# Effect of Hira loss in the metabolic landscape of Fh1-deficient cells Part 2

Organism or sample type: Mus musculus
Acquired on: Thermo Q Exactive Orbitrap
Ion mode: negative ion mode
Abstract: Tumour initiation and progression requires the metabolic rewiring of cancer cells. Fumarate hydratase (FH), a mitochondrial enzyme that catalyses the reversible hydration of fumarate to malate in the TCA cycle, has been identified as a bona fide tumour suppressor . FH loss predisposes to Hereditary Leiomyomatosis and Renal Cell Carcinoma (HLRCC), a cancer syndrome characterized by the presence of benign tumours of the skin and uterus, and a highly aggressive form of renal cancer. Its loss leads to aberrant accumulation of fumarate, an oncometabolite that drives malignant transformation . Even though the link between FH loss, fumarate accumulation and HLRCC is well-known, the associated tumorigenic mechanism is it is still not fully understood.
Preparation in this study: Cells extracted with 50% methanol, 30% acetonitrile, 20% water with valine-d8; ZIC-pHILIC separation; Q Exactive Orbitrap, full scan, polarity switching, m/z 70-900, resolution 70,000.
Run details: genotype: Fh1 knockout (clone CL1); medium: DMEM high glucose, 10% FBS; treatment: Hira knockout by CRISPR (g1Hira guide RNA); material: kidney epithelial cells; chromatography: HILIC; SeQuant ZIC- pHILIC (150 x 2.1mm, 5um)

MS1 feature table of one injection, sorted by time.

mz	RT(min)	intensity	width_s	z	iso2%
162.023	1.73	2.2e5	10	-	-
375.031	1.73	1.3e5	11	-	-
409.183	1.73	1.1e5	8	-	-
73.030	1.75	5.7e5	13	-	-
130.051	1.75	4.8e5	13	-	-
159.066	1.75	1.9e5	88	-	-
216.088	1.77	2.0e5	11	-	-
177.023	1.77	1.4e5	8	-	-
146.046	1.79	2.3e5	11	-	-
377.143	1.79	2.0e5	30	-	-
189.034	1.79	1.5e5	9	-	-
259.130	1.79	1.1e5	16	-	-
204.088	1.79	1.0e5	14	-	-
286.013	1.81	1.1e5	19	-	-
160.062	1.83	8.7e5	11	1	-
170.997	1.83	6.7e5	28	-	-
164.035	1.83	2.3e5	31	-	-
217.083	1.85	1.1e6	14	-	-
132.012	1.85	5.8e5	8	-	-
118.051	1.85	2.3e5	36	-	-
250.037	1.85	2.0e5	29	-	-
355.098	1.85	1.3e5	23	-	-
312.012	1.85	1.1e5	20	-	-
206.047	1.87	3.5e5	33	-	-
85.030	1.90	5.5e5	5	-	-
187.072	1.90	2.3e5	18	-	-
272.019	1.90	1.3e5	24	-	-
154.037	1.92	1.0e5	38	-	-
87.045	1.96	1.2e6	6	-	-
109.041	1.96	1.3e5	19	-	-
138.020	2.00	8.2e5	74	-	-
129.039	2.00	6.3e5	7	-	-
524.287	2.00	3.6e5	29	1	-
347.146	2.00	1.4e5	15	-	-
203.002	2.00	1.4e5	24	-	-
334.107	2.02	1.2e5	16	-	-
248.973	2.08	2.5e5	106	-	-
128.041	2.08	1.2e5	6	-	-
129.039	2.10	9.9e5	20	1	-
339.123	2.10	3.6e5	42	1	-
75.015	2.12	4.1e5	5	-	-
150.017	2.12	3.7e5	39	-	-
75.002	2.12	3.4e5	11	-	-
75.026	2.12	2.1e5	12	-	-
120.046	2.12	1.4e5	55	-	-
108.996	2.12	1.2e5	29	-	-
164.072	2.14	5.9e5	31	-	-
103.999	2.14	5.4e5	60	-	-
317.079	2.14	2.1e5	25	-	-
121.041	2.14	1.9e5	19	-	-
145.123	2.14	1.5e5	65	-	-
75.000	2.14	1.5e5	9	-	-
169.123	2.14	1.2e5	16	-	-
533.231	2.14	1.1e5	12	-	-
87.009	2.17	6.8e5	45	-	-
279.060	2.17	3.9e5	23	-	-
297.109	2.17	3.3e5	23	-	-
75.016	2.17	2.2e5	26	-	-
190.010	2.17	1.7e5	21	-	-
128.030	2.17	1.2e5	15	-	-
128.040	2.19	1.1e5	24	-	-
141.924	2.19	1.1e5	14	-	-
121.030	2.21	1.0e6	6	-	-
213.013	2.23	1.0e5	18	-	-
75.011	2.25	6.8e5	14	-	-
74.991	2.25	3.9e5	20	-	-
75.012	2.25	2.5e5	10	-	-
75.002	2.27	4.8e5	14	-	-
244.171	2.31	1.6e5	18	-	-
73.030	2.33	6.6e5	25	-	-
98.949	2.35	3.5e5	9	-	-
172.991	2.35	1.7e5	31	-	-
219.164	2.35	1.5e5	108	-	-
100.946	2.35	1.3e5	8	-	-
282.252	2.35	1.0e5	20	-	-
75.002	2.38	3.0e5	8	-	-
240.052	2.38	1.3e5	11	-	-
444.200	2.38	1.1e5	19	-	-
75.011	2.40	4.8e5	10	-	-
75.001	2.40	2.3e5	6	-	-
219.167	2.40	1.4e5	58	-	-
88.004	2.40	1.3e5	69	-	-
221.150	2.40	1.1e5	93	-	-
281.249	2.42	5.4e5	22	-	-
219.187	2.42	1.5e5	59	-	-
177.092	2.42	1.2e5	108	-	-
188.986	2.44	1.0e6	8	1	-
241.217	2.44	1.1e5	23	-	-
83.025	2.50	1.3e5	9	-	-
87.009	2.52	1.1e6	20	-	-
293.176	2.52	9.0e5	27	1	-
285.135	2.52	6.8e5	29	-	-
100.986	2.52	3.7e5	18	-	-
241.145	2.52	2.8e5	35	1	-
377.143	2.52	1.7e5	15	-	-
80.012	2.52	1.2e5	14	-	-
818.557	2.54	8.5e5	19	1	-
820.572	2.54	7.0e5	16	-	-
791.529	2.54	2.3e5	14	-	-
180.034	2.54	1.9e5	13	-	-
239.112	2.54	1.2e5	14	-	-
845.576	2.54	1.1e5	18	-	-
804.577	2.54	9.9e4	18	1	-
792.541	2.57	8.8e5	20	1	15
846.588	2.57	4.5e5	23	1	-
816.541	2.57	1.7e5	19	1	-
842.557	2.57	1.6e5	15	1	-
764.509	2.59	2.0e5	16	1	-
722.514	2.59	1.4e5	18	-	-
207.012	2.59	1.4e5	10	-	-
342.135	2.59	1.2e5	18	-	-
778.562	2.59	1.1e5	22	-	-
238.109	2.61	8.6e5	23	-	-
790.526	2.61	4.8e5	20	-	-
135.971	2.61	3.0e5	10	-	-
821.576	2.61	2.9e5	19	1	-
325.156	2.61	2.7e5	10	-	-
307.167	2.61	2.2e5	23	-	-
844.573	2.61	2.1e5	15	-	-
269.103	2.61	1.8e5	14	-	-
748.530	2.61	1.2e5	16	1	-
239.140	2.63	1.2e6	28	1	-
763.562	2.63	3.2e5	14	1	15
116.929	2.63	2.1e5	20	-	-
235.122	2.63	2.0e5	15	-	-
137.024	2.63	1.2e5	13	-	-
286.138	2.63	1.0e5	24	-	-
582.342	2.65	1.1e6	6	-	-
478.295	2.65	8.1e5	5	-	-
114.936	2.65	6.6e5	8	-	-
524.279	2.65	6.4e5	6	-	-
584.358	2.65	5.9e5	9	-	-
248.080	2.65	5.8e5	5	-	-
117.019	2.65	5.4e5	58	-	-
462.300	2.65	4.6e5	5	1	-
480.310	2.65	4.5e5	6	-	-
381.204	2.65	4.3e5	19	-	-
386.183	2.65	4.2e5	15	-	-
105.936	2.65	2.5e5	11	-	-
526.295	2.65	2.1e5	6	-	-
252.135	2.65	2.1e5	8	-	-
219.114	2.65	2.0e5	10	-	-
262.145	2.65	1.5e5	28	-	-
238.122	2.65	1.3e5	8	-	-
112.986	2.65	1.3e5	33	-	-
107.934	2.65	1.2e5	14	-	-
225.077	2.65	1.0e5	8	-	-
162.903	2.67	1.2e6	6	-	-
621.305	2.67	1.2e6	5	-	-
438.300	2.67	1.1e6	5	-	-
597.305	2.67	1.1e6	5	-	-
464.315	2.67	9.1e5	8	1	-
554.311	2.67	7.1e5	5	-	-
619.290	2.67	6.5e5	5	-	-
164.900	2.67	6.5e5	5	-	-
542.347	2.67	4.2e5	4	-	-
450.263	2.67	3.9e5	5	-	-
227.093	2.67	3.9e5	8	-	-
260.129	2.67	3.5e5	13	-	-
241.073	2.67	3.4e5	5	-	-
397.198	2.67	3.4e5	6	-	-
152.072	2.67	2.6e5	9	-	-
328.155	2.67	1.7e5	19	-	-
199.098	2.67	1.5e5	18	-	-
201.077	2.67	1.2e5	21	-	-
187.109	2.69	1.3e6	5	-	-
98.025	2.69	1.1e6	64	-	-
394.171	2.69	1.0e6	4	-	-
171.066	2.69	1.0e6	6	-	-
157.051	2.69	9.9e5	5	-	-
404.189	2.69	9.7e5	12	1	-
231.135	2.69	9.6e5	4	-	-
421.215	2.69	9.4e5	4	1	-
366.166	2.69	9.4e5	4	-	-
296.082	2.69	9.1e5	4	-	-
226.108	2.69	9.1e5	5	-	-
153.072	2.69	9.0e5	4	-	-
114.020	2.69	8.4e5	5	-	-
208.065	2.69	8.4e5	4	-	-
156.067	2.69	8.2e5	6	-	-
192.066	2.69	7.3e5	4	-	-
240.104	2.69	6.5e5	4	-	-
389.155	2.69	6.4e5	5	-	-
73.030	2.69	6.1e5	28	-	-
205.064	2.69	5.6e5	5	-	-
131.071	2.69	5.4e5	4	-	-
143.071	2.69	5.4e5	7	-	-
217.065	2.69	5.3e5	4	-	-
172.098	2.69	4.8e5	4	-	-
147.066	2.69	4.7e5	4	-	-
142.051	2.69	4.6e5	5	-	-
223.109	2.69	4.5e5	6	-	-
224.093	2.69	4.3e5	6	-	-
110.025	2.69	4.2e5	5	-	-
143.035	2.69	4.0e5	6	-	-
281.060	2.69	3.9e5	5	-	-
102.019	2.69	3.9e5	4	-	-
265.148	2.69	3.7e5	16	-	-
145.051	2.69	3.6e5	6	-	-
293.151	2.69	3.6e5	5	-	-
113.061	2.69	3.5e5	6	-	-
99.009	2.69	3.4e5	6	-	-
199.061	2.69	3.3e5	7	-	-
125.036	2.69	3.3e5	6	-	-
158.082	2.69	3.3e5	5	-	-
123.902	2.69	3.3e5	9	-	-
173.046	2.69	2.8e5	5	-	-
187.097	2.69	2.0e5	7	-	-
181.072	2.69	1.9e5	83	-	-
80.917	2.69	1.7e5	9	-	-
375.031	2.69	1.5e5	6	-	-
164.035	2.69	1.5e5	35	-	-
185.046	2.69	1.3e5	13	-	-
185.118	2.69	1.2e5	20	-	-
173.082	2.69	1.1e5	14	-	-
173.118	2.69	1.1e5	8	-	-
111.045	2.69	1.1e5	15	-	-
79.956	2.69	1.0e5	11	-	-
96.960	2.69	1.0e5	11	-	-
217.119	2.71	1.1e6	7	-	-
378.242	2.71	7.5e5	4	-	-
564.137	2.71	7.1e5	5	1	-
177.023	2.71	4.6e5	4	-	-
258.146	2.71	4.1e5	7	-	-
448.365	2.71	2.8e5	5	-	-
170.082	2.71	2.2e5	9	-	-
272.125	2.71	1.9e5	6	-	-
136.991	2.71	1.6e5	14	-	-
192.034	2.73	9.2e5	9	-	-
166.051	2.73	4.0e5	11	-	-
80.965	2.73	3.6e5	119	-	-
267.091	2.73	2.7e5	6	-	-
191.083	2.73	2.4e5	5	-	-
138.056	2.73	2.0e5	9	-	-
78.919	2.73	1.2e5	23	-	-
251.104	2.73	1.0e5	4	-	-
150.056	2.75	1.1e6	6	-	-
162.023	2.75	5.8e5	6	-	-
345.127	2.75	5.7e5	4	-	-
103.040	2.75	5.2e5	7	-	-
201.088	2.75	3.8e5	6	-	-
217.083	2.75	3.5e5	15	-	-
406.199	2.75	3.0e5	7	-	-
334.107	2.75	2.0e5	8	-	-
379.155	2.75	2.0e5	5	-	-
158.046	2.75	1.5e5	6	-	-
266.084	2.75	1.4e5	5	-	-
129.039	2.77	1.1e6	6	-	-
297.109	2.77	8.9e5	6	1	-
312.125	2.77	3.1e5	11	-	-
194.046	2.77	1.3e5	5	-	-
159.030	2.80	1.2e5	9	-	-
211.061	2.80	1.0e5	8	-	-
204.067	2.82	5.4e5	9	1	-
128.039	2.82	1.5e5	6	-	-
411.157	2.82	1.4e5	6	-	-
187.061	2.82	1.1e5	21	-	-
356.111	2.84	3.7e5	6	-	-
128.040	2.84	1.6e5	10	-	-
244.130	2.84	1.5e5	19	-	-
257.078	2.84	1.2e5	8	-	-
317.079	2.86	1.5e5	9	-	-
112.041	2.86	1.5e5	84	-	-
402.194	2.88	4.8e5	21	-	-
255.089	2.88	3.3e5	13	-	-
88.040	2.88	2.4e5	10	-	-
236.060	2.88	1.3e5	10	-	-
186.041	2.88	1.2e5	8	-	-
160.062	2.90	5.8e5	9	1	-
252.088	2.90	3.7e5	10	-	-
128.031	2.90	1.3e5	11	-	-
282.103	2.92	1.6e5	14	-	-
457.239	2.92	1.4e5	20	-	-
73.030	2.94	5.8e5	5	-	-
218.086	2.94	1.0e5	16	-	-
451.174	2.94	1.0e5	14	-	-
218.191	2.94	1.0e5	11	-	-
107.050	2.96	4.1e5	13	-	-
316.081	2.96	2.7e5	11	-	-
445.200	2.96	2.3e5	9	1	-
398.146	2.96	1.4e5	9	-	-
318.029	2.96	1.2e5	16	-	-
111.020	2.98	1.1e6	9	-	-
429.192	2.98	9.2e5	13	1	-
459.197	2.98	9.1e5	10	1	-
240.086	2.98	4.7e5	14	1	-
298.030	2.98	4.6e5	15	1	91
189.034	2.98	2.6e5	14	-	-
219.101	2.98	2.6e5	14	-	-
670.285	2.98	2.2e5	8	1	-
254.080	2.98	1.9e5	14	-	-
408.145	2.98	1.1e5	11	-	-
98.025	3.00	6.7e5	13	-	-
146.082	3.00	4.8e5	14	-	-
88.041	3.00	4.1e5	14	-	-
173.093	3.00	1.1e5	16	-	-
316.121	3.00	1.1e5	13	-	-
277.018	3.03	7.2e5	6	1	-
456.236	3.03	5.6e5	19	-	-
218.112	3.03	2.9e5	13	-	-
251.068	3.03	1.3e5	9	-	-
221.150	3.03	1.2e5	38	-	-
127.040	3.03	1.1e5	22	-	-
218.121	3.03	1.0e5	13	-	-
640.280	3.03	1.0e5	16	-	-
369.128	3.05	4.7e5	19	1	-
580.216	3.05	1.5e5	16	1	-
113.036	3.05	1.1e5	74	-	-
322.078	3.05	1.0e5	13	-	-
130.051	3.07	8.8e5	13	1	-
73.030	3.07	6.5e5	15	-	-
363.141	3.07	1.9e5	9	-	-
180.034	3.07	1.3e5	20	-	-
175.061	3.07	1.2e5	10	-	-
128.030	3.09	2.0e5	26	-	-
110.976	3.11	2.0e5	9	-	-
144.030	3.13	2.6e5	13	-	-
180.042	3.13	1.2e5	11	-	-
219.184	3.13	1.1e5	37	-	-
98.025	3.15	6.3e5	9	-	-
409.183	3.15	2.1e5	10	-	-
249.063	3.15	1.5e5	10	-	-
204.088	3.15	1.0e5	15	-	-
196.073	3.19	4.6e5	11	-	-
385.129	3.19	1.5e5	10	-	-
94.981	3.22	8.7e5	86	-	-
144.067	3.22	3.4e5	14	-	-
203.104	3.24	3.0e5	16	-	-
128.039	3.24	2.3e5	26	-	-
96.970	3.26	4.7e5	9	-	-
142.051	3.26	1.9e5	25	-	-
148.007	3.26	1.7e5	11	-	-
169.062	3.26	9.9e4	11	-	-
89.001	3.28	1.3e5	8	-	-
73.030	3.30	6.5e5	39	-	-
219.186	3.30	1.3e5	80	-	-
216.052	3.30	1.1e5	13	-	-
112.052	3.32	1.0e6	16	-	-
216.088	3.32	2.8e5	23	-	-
208.119	3.32	1.7e5	11	-	-
190.010	3.32	1.5e5	28	-	-
244.130	3.32	1.5e5	21	-	-
490.148	3.32	1.4e5	26	1	-
337.162	3.32	1.3e5	14	-	-
87.045	3.34	1.3e6	28	-	-
128.030	3.34	1.9e5	9	-	-
194.046	3.34	1.6e5	10	-	-
331.115	3.34	1.0e5	11	-	-
82.954	3.36	7.0e5	9	-	-
98.025	3.36	6.8e5	33	-	-
317.079	3.36	3.3e5	31	-	-
84.951	3.36	2.1e5	9	-	-
233.979	3.36	1.0e5	6	-	-
196.029	3.38	1.6e5	11	-	-
550.212	3.38	1.3e5	19	-	-
199.073	3.40	1.9e5	13	-	-
92.026	3.40	1.0e5	84	-	-
106.041	3.42	2.4e5	7	-	-
150.023	3.45	1.4e5	9	-	-
250.037	3.45	1.3e5	28	-	-
258.080	3.45	1.2e5	13	-	-
251.079	3.45	1.1e5	9	-	-
89.021	3.47	9.1e5	12	-	-
89.016	3.47	7.8e5	5	-	-
89.047	3.47	5.6e5	6	-	-
89.002	3.47	3.7e5	11	-	-
93.001	3.47	1.5e5	50	-	-
137.036	3.47	1.4e5	9	-	-
178.018	3.47	1.2e5	14	-	-
89.001	3.49	6.0e5	11	-	-
187.049	3.49	2.4e5	15	-	-
90.030	3.49	2.3e5	11	-	-
206.047	3.49	1.9e5	30	-	-
199.134	3.49	1.1e5	11	-	-
117.019	3.51	5.2e5	78	-	-
89.019	3.51	3.5e5	22	-	-
377.143	3.51	2.0e5	26	-	-
89.031	3.53	3.9e5	21	-	-
89.036	3.53	3.7e5	16	-	-
180.067	3.53	1.4e5	7	-	-
302.001	3.55	2.8e5	21	-	-
240.144	3.55	1.5e5	29	-	-
93.019	3.55	1.3e5	9	-	-
71.014	3.57	2.1e5	16	-	-
292.141	3.57	1.9e5	14	-	-
135.971	3.57	1.4e5	25	-	-
242.104	3.57	1.3e5	18	-	-
149.987	3.59	2.3e5	10	-	-
218.046	3.59	1.5e5	6	-	-
288.987	3.59	1.4e5	12	-	-
223.109	3.59	1.3e5	15	-	-
174.056	3.59	1.2e5	7	-	-
269.067	3.59	1.1e5	14	-	-
164.064	3.61	7.2e5	6	-	-
235.073	3.61	7.2e5	11	1	-
238.128	3.61	6.8e5	18	-	-
89.016	3.61	6.7e5	14	-	-
89.017	3.61	5.7e5	6	-	-
533.231	3.61	3.8e5	18	-	-
89.002	3.61	3.4e5	9	-	-
